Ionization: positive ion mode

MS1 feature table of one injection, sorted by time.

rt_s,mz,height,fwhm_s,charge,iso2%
1103,142.965,6.0e1,4,-,-
1104,246.870,7.2e1,14,-,-
1105,143.966,6.8e1,25,-,-
1108,263.874,3.9e1,4,-,-
1111,142.967,5.1e1,16,-,-
1113,258.892,4.5e1,10,-,-
1114,159.972,4.3e1,6,-,-
1115,146.941,4.2e1,5,-,-
1116,139.972,4.2e1,5,-,-
1117,158.008,4.8e1,7,-,-
1119,145.940,4.3e1,4,-,-
1126,146.943,6.4e1,26,-,-
1126,139.969,4.1e1,15,-,-
1129,143.966,6.0e1,31,-,-
1130,145.939,6.5e1,11,-,-
1139,145.935,4.5e1,8,-,-
1146,135.952,8.5e1,14,-,-
1146,145.934,5.2e1,6,-,-
1150,163.946,4.1e1,28,-,-
